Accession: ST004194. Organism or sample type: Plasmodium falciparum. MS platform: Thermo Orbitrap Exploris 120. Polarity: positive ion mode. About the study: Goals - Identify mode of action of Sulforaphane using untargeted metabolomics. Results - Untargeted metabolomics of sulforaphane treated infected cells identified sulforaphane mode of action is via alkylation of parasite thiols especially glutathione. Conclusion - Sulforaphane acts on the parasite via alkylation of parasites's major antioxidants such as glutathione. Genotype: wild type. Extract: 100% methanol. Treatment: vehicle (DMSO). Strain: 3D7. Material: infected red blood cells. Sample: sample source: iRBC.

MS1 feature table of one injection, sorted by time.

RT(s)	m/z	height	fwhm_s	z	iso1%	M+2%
500	760.311	7.0e5	12	3	102	-
500	221.096	5.1e5	19	-	-	-
500	87.100	4.8e5	12	-	-	-
501	719.304	6.4e5	10	-	-	-
501	292.133	5.4e5	12	-	-	-
501	760.362	4.5e5	30	-	-	-
502	940.398	4.6e5	12	-	-	-
502	744.554	3.8e5	14	-	-	-
503	845.343	4.2e5	11	-	-	-
504	537.788	7.6e5	13	-	-	-
504	820.847	5.7e5	8	-	-	-
504	466.278	5.2e5	31	-	-	-
504	297.159	3.4e5	9	-	-	-
504	432.184	2.9e5	13	-	-	-
505	499.244	1.5e6	14	-	-	-
505	612.182	8.1e5	206	-	-	-
505	760.221	2.6e5	26	-	-	-
506	753.260	6.8e5	13	-	-	-
507	239.069	7.7e5	5	-	-	-
507	239.158	6.5e5	11	-	-	-
507	627.433	5.1e5	33	-	-	-
507	212.107	3.1e5	36	-	-	-
507	124.087	2.7e5	100	-	-	-
508	328.190	1.1e6	66	-	-	-
508	248.149	1.0e6	13	-	-	-
508	239.082	1.0e6	4	-	-	-
508	239.155	5.2e5	6	-	-	-
508	452.199	5.0e5	19	-	-	-
508	1025.943	3.9e5	7	2	158	-
508	679.545	3.7e5	11	-	-	-
509	688.293	2.2e6	12	-	-	-
509	738.289	1.2e6	19	-	-	-
509	500.190	5.8e5	15	-	-	-
509	926.392	4.7e5	15	-	-	-
509	964.895	3.8e5	4	-	-	-
509	940.898	3.7e5	5	-	-	-
509	818.367	3.4e5	11	-	-	-
509	500.247	3.4e5	13	-	-	-
509	238.099	3.0e5	10	-	-	-
509	354.079	2.6e5	13	-	-	-
509	690.290	2.2e5	8	-	-	-
510	975.385	2.0e6	14	-	-	-
510	511.761	1.2e6	15	-	-	-
510	239.125	8.4e5	6	-	-	-
510	229.182	3.2e5	21	-	-	-
510	342.169	1.9e6	16	1	17	-
510	906.893	8.4e5	8	2	117	-
510	400.175	8.0e5	9	-	-	-
510	855.351	6.8e5	6	-	-	-
510	787.845	6.3e5	8	2	85	-
510	515.161	5.7e5	12	-	-	-
510	327.170	5.4e5	8	-	-	-
510	684.784	5.4e5	8	-	-	-
510	977.383	4.9e5	12	-	-	-
510	213.094	4.3e5	6	-	-	-
510	885.409	3.8e5	7	-	-	-
510	908.395	3.3e5	6	-	-	-
510	701.318	2.8e5	8	-	-	-
510	905.680	2.4e5	18	-	-	-
510	542.428	2.2e5	70	-	-	-
511	289.158	1.5e6	15	2	43	-
511	462.349	1.1e6	11	-	-	-
511	684.382	8.4e5	5	-	-	-
511	349.767	7.8e5	39	-	-	-
511	577.309	5.7e5	17	-	-	-
511	356.185	5.6e5	10	-	-	-
511	212.088	5.1e5	10	-	-	-
511	300.278	4.1e5	36	-	-	-
511	227.168	3.7e5	16	-	-	-
511	860.385	3.0e5	7	-	-	-
511	389.812	2.9e5	34	-	-	-
511	1026.715	2.9e5	8	-	-	-
511	507.186	2.7e5	9	-	-	-
512	162.076	9.3e5	14	-	-	-
512	425.207	8.2e5	13	-	-	-
512	131.118	7.6e5	42	-	-	-
512	455.217	6.5e5	15	-	-	-
512	340.245	5.4e5	6	-	-	-
512	130.159	5.2e5	68	-	-	-
512	147.113	3.8e5	14	-	-	-
512	843.731	2.8e5	24	-	-	-
512	566.428	2.8e5	46	-	-	-
512	476.759	2.6e5	10	-	-	-
512	854.276	2.6e5	9	-	-	-
512	526.874	2.3e5	5	-	-	-
512	372.205	2.3e5	7	-	-	-
513	166.089	1.1e6	14	-	-	-
513	102.128	9.0e5	54	-	-	-
513	118.089	7.4e5	13	-	-	-
513	684.682	6.4e5	5	-	-	-
513	340.273	5.5e5	15	-	-	-
513	269.088	4.5e5	13	-	-	-
513	187.126	2.4e5	28	-	-	-
514	455.250	4.3e5	22	-	-	-
514	948.373	4.0e5	9	-	-	-
514	465.212	3.9e5	7	-	-	-
514	536.250	3.5e5	13	-	-	-
514	213.178	3.3e5	28	-	-	-
514	343.234	3.2e5	19	-	-	-
514	237.196	3.1e5	22	-	-	-
514	227.169	2.9e5	8	-	-	-
514	463.352	2.6e5	16	-	-	-
515	556.265	1.2e6	11	1	28	-
515	710.275	7.0e5	7	-	-	-
515	679.473	5.9e5	228	-	-	-
515	399.191	3.1e5	12	-	-	-
515	598.418	2.6e5	42	-	-	-
515	684.281	2.5e5	5	-	-	-
516	230.248	2.2e6	51	-	-	-
516	463.219	5.5e5	16	-	-	-
516	855.476	3.8e5	15	-	-	-
516	791.632	3.0e5	13	-	-	-
516	453.376	2.4e5	12	-	-	-
517	841.716	3.8e5	25	-	-	-
517	764.607	2.4e5	28	-	-	-
517	235.165	2.3e5	9	-	-	-
518	644.362	8.9e5	12	1	37	-
518	472.176	5.9e5	14	-	-	-
518	514.312	5.2e5	14	1	42	-
518	529.254	5.1e5	14	-	-	-
518	596.279	2.5e5	8	-	-	-
519	298.151	1.1e6	13	-	-	-
519	194.084	7.6e5	14	-	-	-
519	212.090	6.8e5	7	-	-	-
519	340.246	5.7e5	10	-	-	-
519	811.669	4.6e5	46	-	-	-
519	719.542	3.9e5	72	-	-	-
519	133.099	3.6e5	5	-	-	-
519	731.606	3.5e5	32	-	-	-
519	406.170	3.2e5	10	-	-	-
519	119.083	3.1e5	10	-	-	-
519	786.165	2.7e5	15	-	-	-
519	212.083	2.7e5	9	-	-	-
519	716.523	2.4e5	52	-	-	-
519	235.689	2.3e5	8	-	-	-
520	349.265	1.7e6	158	-	-	-
520	86.060	1.3e6	19	-	-	-
520	787.605	1.1e6	41	-	-	-
520	747.271	1.1e6	14	1	45	-
520	87.100	9.5e5	14	-	-	-
520	784.586	9.4e5	27	1	50	-
520	759.573	8.9e5	27	-	-	-
520	790.623	8.8e5	32	-	-	-
520	763.605	8.6e5	22	-	-	-
520	774.601	7.1e5	31	1	51	22
520	810.603	6.8e5	23	1	59	-
520	343.190	6.4e5	15	-	-	-
520	760.645	6.2e5	16	-	-	-
520	808.585	5.8e5	29	1	48	-
520	118.089	5.4e5	9	-	-	-
520	732.554	5.2e5	20	1	45	-
520	747.573	3.9e5	28	-	-	-
520	698.526	3.2e5	30	-	-	-
520	370.234	3.2e5	8	-	-	-
520	358.270	2.9e5	14	-	-	-
520	120.090	2.8e5	14	-	-	-
520	173.128	2.5e5	19	-	-	-
520	192.138	2.4e5	18	-	-	-
521	595.276	8.5e5	9	-	-	-
521	782.569	6.5e5	34	1	56	-
521	84.510	5.4e5	26	-	-	-
521	359.229	5.3e5	14	-	-	-
521	801.685	3.9e5	32	1	68	-
521	736.576	3.5e5	21	-	-	-
521	683.263	2.8e5	14	-	-	-
521	785.653	2.4e5	52	-	-	-
521	355.172	7.3e5	15	-	-	-
521	132.105	5.4e5	9	-	-	-
521	504.328	3.2e5	15	-	-	-
521	748.585	3.0e5	29	1	70	-
521	855.225	2.8e5	24	-	-	-
521	134.106	2.8e5	15	-	-	-
522	276.101	5.1e5	14	-	-	-
522	114.091	3.4e5	32	-	-	-
522	370.110	2.9e5	17	-	-	-
523	213.095	7.1e5	45	-	-	-
523	760.538	5.9e5	18	-	-	-
523	398.204	5.0e5	12	-	-	-
523	812.543	4.1e5	58	1	51	-
523	524.394	3.2e5	8	-	-	-
523	812.672	2.4e5	36	-	-	-
524	145.133	2.7e5	36	-	-	-
524	279.093	2.7e5	52	-	-	-
524	756.553	2.6e5	54	-	-	-
524	322.187	2.3e5	9	-	-	-
525	161.092	6.3e5	16	-	-	-
525	704.579	5.0e5	34	-	-	-
525	225.132	4.4e5	43	-	-	-
525	780.554	2.7e5	13	-	-	-
525	638.572	2.2e5	57	-	-	-
525	842.719	2.2e5	25	-	-	-
525	838.561	2.2e5	7	-	-	-
525	732.611	2.2e5	12	-	-	-
526	212.088	8.9e5	21	-	-	-
526	383.218	5.1e5	122	-	-	-
526	372.249	5.0e5	162	-	-	-
526	70.065	2.8e5	11	-	-	-
527	212.104	5.3e5	18	-	-	-
527	453.316	3.5e5	42	-	-	-
527	679.463	2.7e5	52	-	-	-
